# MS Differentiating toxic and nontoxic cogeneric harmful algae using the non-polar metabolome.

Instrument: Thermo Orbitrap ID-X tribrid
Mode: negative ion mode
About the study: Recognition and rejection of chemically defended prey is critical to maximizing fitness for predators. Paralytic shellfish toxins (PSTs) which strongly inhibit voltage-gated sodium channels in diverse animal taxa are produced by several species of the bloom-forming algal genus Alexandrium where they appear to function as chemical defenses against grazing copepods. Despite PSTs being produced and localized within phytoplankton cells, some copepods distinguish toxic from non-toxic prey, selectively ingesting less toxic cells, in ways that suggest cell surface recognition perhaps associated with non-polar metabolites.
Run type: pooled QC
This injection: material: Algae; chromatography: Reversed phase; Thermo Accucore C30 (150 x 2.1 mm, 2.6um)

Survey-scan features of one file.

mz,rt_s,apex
1004.543,371,2.4e5
1953.150,371,1.4e5
696.578,372,7.4e5
1001.543,372,6.7e5
1576.132,372,3.7e5
810.556,372,3.2e5
764.566,372,2.9e5
1028.561,372,2.3e5
1962.149,372,2.1e5
1334.750,372,1.6e5
1123.554,372,1.4e5
707.527,372,1.4e5
1085.536,372,1.3e5
1396.766,372,5.4e5
1147.547,372,3.0e5
677.545,372,1.9e5
1418.747,372,1.5e5
1108.589,372,1.5e5
775.515,373,1.8e5
212.911,373,1.6e5
1097.731,373,1.3e5
1055.561,373,1.3e5
158.975,373,8.7e5
933.683,373,7.0e5
173.435,373,2.2e5
1435.307,374,6.0e5
954.705,374,3.7e5
935.519,374,5.1e5
881.508,374,3.4e5
1389.317,375,5.7e5
1014.726,375,5.6e5
313.079,375,4.4e5
165.041,375,4.1e5
239.060,375,3.9e5
223.029,375,3.5e5
1266.794,375,3.2e5
1312.302,375,3.1e5
959.699,375,2.3e5
1311.301,375,2.2e5
204.989,375,1.8e5
226.995,375,1.3e5
1115.669,376,1.3e5
996.676,377,3.9e5
1958.068,377,1.5e5
1954.063,378,1.3e5
771.615,378,1.3e5
1929.982,379,6.5e5
992.488,379,3.5e5
1656.031,379,2.9e5
1946.980,379,2.4e5
1101.468,379,4.0e5
977.462,379,2.6e5
1073.710,379,1.8e5
827.514,380,2.4e5
1071.473,380,1.7e5
825.531,380,4.9e5
773.630,380,2.5e5
824.535,380,1.8e5
791.616,380,1.5e5
756.547,381,2.9e5
731.528,381,1.3e5
1123.713,382,3.3e5
1481.894,382,2.2e5
1957.067,383,1.5e5
1049.709,383,1.5e5
1147.746,383,5.7e5
1281.831,383,3.2e5
818.592,383,2.4e5
851.641,383,1.7e5
1348.766,383,1.4e5
1033.438,384,3.2e5
1125.549,385,6.7e5
1001.543,385,5.4e5
1004.543,385,2.0e5
1071.715,385,1.9e5
1114.815,385,1.7e5
1316.809,385,4.0e5
815.626,385,3.2e5
1028.561,385,1.3e5
1361.962,386,1.8e5
170.833,386,1.7e5
1141.685,386,1.7e5
1619.383,386,1.3e5
833.652,387,5.9e5
1031.439,387,3.0e5
724.503,387,2.4e5
1580.080,387,1.7e5
1578.078,387,1.2e5
1210.006,387,6.3e5
719.532,387,4.7e5
1407.879,387,3.9e5
975.683,387,3.1e5
1209.007,387,1.9e5
1236.004,387,1.7e5
859.667,388,6.7e5
722.594,388,3.1e5
1307.847,388,2.8e5
691.661,388,1.8e5
823.646,388,1.6e5
1025.586,388,1.3e5
1607.095,388,1.3e5
1047.715,388,7.8e5
927.469,388,6.7e5
1455.913,388,6.6e5
1236.021,388,5.1e5
293.176,388,5.0e5
1520.105,388,4.9e5
901.693,388,4.1e5
613.505,388,2.9e5
173.436,388,2.1e5
947.662,388,2.0e5
677.645,388,1.8e5
647.635,388,1.7e5
1169.919,388,1.3e5
619.567,388,1.3e5
710.594,389,6.0e5
719.583,389,5.0e5
629.491,389,2.7e5
1262.020,389,2.4e5
761.703,389,1.5e5
747.723,389,1.4e5
467.448,389,1.3e5
751.515,389,4.9e5
1288.036,389,4.1e5
543.504,389,3.7e5
973.679,389,3.5e5
743.677,389,3.0e5
949.678,389,2.9e5
745.599,389,2.4e5
174.956,389,2.2e5
1234.044,389,2.2e5
945.704,389,2.1e5
745.708,389,2.1e5
985.699,389,1.6e5
876.627,389,1.5e5
1101.729,389,1.4e5
765.568,390,8.3e5
925.693,390,8.0e5
248.961,390,5.0e5
1262.037,390,4.4e5
1062.066,390,3.5e5
755.539,390,3.1e5
869.688,390,2.7e5
825.662,390,2.1e5
919.688,390,2.0e5
969.704,390,1.8e5
943.689,390,1.5e5
667.509,390,1.4e5
713.557,390,1.4e5
481.463,390,1.3e5
749.703,390,1.3e5
705.677,390,5.0e5
825.641,390,2.9e5
967.689,390,2.0e5
723.578,390,1.8e5
593.082,390,1.3e5
993.705,390,1.3e5
808.578,390,1.3e5
789.734,390,1.3e5
563.540,390,1.3e5
809.575,391,5.0e5
801.662,391,3.7e5
877.608,391,3.6e5
1084.729,391,3.5e5
951.709,391,2.6e5
1039.602,391,2.6e5
950.681,391,2.2e5
955.545,391,2.1e5
799.646,391,1.9e5
715.573,391,1.9e5
665.536,391,1.8e5
779.616,391,1.7e5
473.005,391,1.7e5
1006.713,391,1.5e5
621.519,391,1.3e5
675.666,391,8.4e5
623.573,391,6.8e5
791.584,391,2.5e5
708.547,391,2.4e5
1331.847,391,2.1e5
921.704,391,1.5e5
1440.375,391,1.4e5
960.642,391,1.3e5
947.720,391,1.3e5
165.041,392,5.3e5
961.638,392,4.1e5
345.104,392,3.3e5
907.602,392,2.8e5
733.543,392,2.3e5
885.683,392,2.3e5
1099.721,392,2.0e5
835.590,392,1.7e5
313.079,393,6.2e5
299.099,393,5.7e5
1463.336,393,3.6e5
1099.273,393,2.4e5
387.097,393,1.7e5
224.028,393,1.5e5
314.078,393,1.4e5
1349.819,393,1.3e5
223.029,393,7.7e5
1386.321,393,2.2e5
1510.327,393,1.9e5
240.060,393,1.7e5
1512.325,393,1.6e5
667.879,393,1.3e5
297.047,393,1.3e5
1358.748,394,2.9e5
1125.729,394,1.6e5
521.138,394,1.3e5
757.693,394,1.3e5
1165.718,394,2.2e5
733.708,394,1.6e5
1022.692,395,4.4e5
997.699,395,3.8e5
1071.715,396,3.1e5
1123.747,396,4.0e5
737.594,397,2.3e5
1693.404,397,1.4e5
930.705,398,4.0e5
866.339,398,2.6e5
1063.449,398,2.2e5
763.609,398,1.8e5
1061.450,398,1.6e5
1372.763,399,4.1e5
953.713,399,3.6e5
1269.826,399,1.9e5
927.697,399,1.9e5
170.833,399,1.6e5
1169.919,399,1.5e5
1437.886,399,1.5e5
168.836,399,1.4e5
1023.715,399,1.3e5
1455.351,399,7.5e5
676.669,399,3.1e5
674.886,399,2.3e5
1149.762,399,2.1e5
825.662,400,6.6e5
1125.762,400,6.1e5
1073.731,400,4.1e5
999.694,400,3.9e5
195.811,400,3.6e5
851.678,400,2.1e5
1011.608,400,1.8e5
803.750,400,1.6e5
1013.731,400,1.5e5
695.547,400,1.4e5
1256.809,400,8.1e5
197.808,400,3.5e5
704.584,400,3.2e5
1079.715,400,3.0e5
1232.842,400,1.8e5
199.805,400,1.7e5
719.692,400,1.4e5
1765.953,400,1.3e5
1597.071,401,2.7e5
800.649,401,1.8e5
223.029,401,7.3e5
165.041,401,3.5e5
231.932,401,2.2e5
1039.747,401,2.0e5
1049.731,401,1.4e5
924.707,401,1.3e5
975.682,402,8.5e5
313.079,402,5.2e5
1462.343,402,1.7e5
1173.292,402,1.3e5
799.646,403,3.0e5
1483.944,403,1.9e5
240.060,403,1.5e5
1182.827,403,4.4e5
1987.437,403,1.6e5
995.720,403,1.5e5
971.720,403,1.4e5
724.610,403,1.4e5
973.735,403,1.3e5
946.692,404,4.9e5
705.576,404,4.1e5
1045.805,404,3.5e5
975.694,404,1.3e5
1003.713,405,3.9e5
1103.745,405,3.3e5
1021.736,405,2.1e5
1282.858,405,1.7e5
1387.965,405,1.4e5
1530.372,405,8.6e5
801.662,405,5.9e5
1045.532,405,5.8e5
1529.371,405,5.5e5
856.689,405,2.8e5
903.636,405,2.3e5
1409.895,406,4.3e5
1001.698,406,2.9e5
1245.826,406,1.3e5
887.699,406,3.5e5
1101.762,406,3.0e5
861.683,406,2.9e5
1842.442,406,1.5e5
1359.879,407,2.8e5
1309.863,408,2.0e5
905.640,408,1.7e5
1281.832,408,2.4e5
1059.820,408,1.9e5
1193.750,409,6.6e5
829.693,409,4.2e5
965.730,409,1.5e5
1603.390,410,5.3e5
955.740,410,1.5e5
921.704,410,1.5e5
947.720,410,1.4e5
991.746,410,1.3e5
684.547,410,7.7e5
717.713,410,5.0e5
293.176,410,3.8e5
977.710,410,3.7e5
747.724,410,3.5e5
827.677,410,3.0e5
1005.756,410,2.3e5
1001.710,410,1.9e5
1093.719,410,1.6e5
607.603,410,1.5e5
845.797,410,1.4e5
957.683,410,1.4e5
689.682,410,1.4e5
641.536,410,1.3e5
1266.068,410,1.3e5
711.559,411,1.9e5
509.495,411,1.4e5
805.766,411,1.3e5
1183.768,411,3.6e5
165.041,411,3.5e5
775.755,411,1.8e5
223.029,412,5.3e5
313.079,412,4.5e5
607.578,412,4.0e5
231.932,412,3.0e5
926.723,412,2.2e5
1417.934,412,1.6e5
1196.842,412,1.3e5
1177.794,413,4.2e5
1222.858,413,3.5e5
1171.733,413,3.2e5
1011.571,413,3.0e5
1335.879,413,2.5e5
880.712,413,1.8e5
1053.741,413,3.9e5
1006.758,414,1.9e5
959.699,414,1.3e5
853.693,414,7.2e5
1077.762,414,4.4e5
1677.408,414,3.4e5
879.709,414,2.8e5
1106.789,414,1.7e5
1210.858,415,6.7e5
905.725,415,1.9e5
1031.745,416,2.1e5
158.975,416,3.4e5
894.371,416,2.3e5
1304.860,416,1.4e5
1222.909,417,1.6e5
1073.836,417,1.6e5
869.559,417,1.4e5
927.694,418,2.0e5
953.710,419,3.5e5
248.961,419,2.5e5
1751.428,419,2.5e5
1262.941,420,2.7e5
1040.791,420,3.8e5
1537.901,421,5.2e5
944.736,421,1.9e5
1121.750,422,3.8e5
993.762,422,2.1e5
665.620,422,1.5e5
1825.446,422,1.4e5
919.668,422,1.4e5
1185.784,422,4.5e5
1826.448,422,2.8e5
1094.838,422,1.6e5
654.604,423,7.2e5
1147.766,423,3.1e5
945.683,423,2.9e5
1105.794,424,6.3e5
1379.896,424,1.6e5
1273.812,424,1.6e5
1028.791,425,2.9e5
1231.841,425,2.3e5
1111.768,425,2.2e5
1083.832,425,1.6e5
1034.789,426,7.2e5
1900.466,426,2.3e5
958.751,426,2.0e5
979.746,426,1.5e5
1596.120,426,1.4e5
789.771,427,1.7e5
1905.461,427,1.5e5
609.594,427,3.9e5
933.756,427,2.7e5
712.578,427,1.8e5
759.760,428,1.8e5
1355.896,428,1.6e5
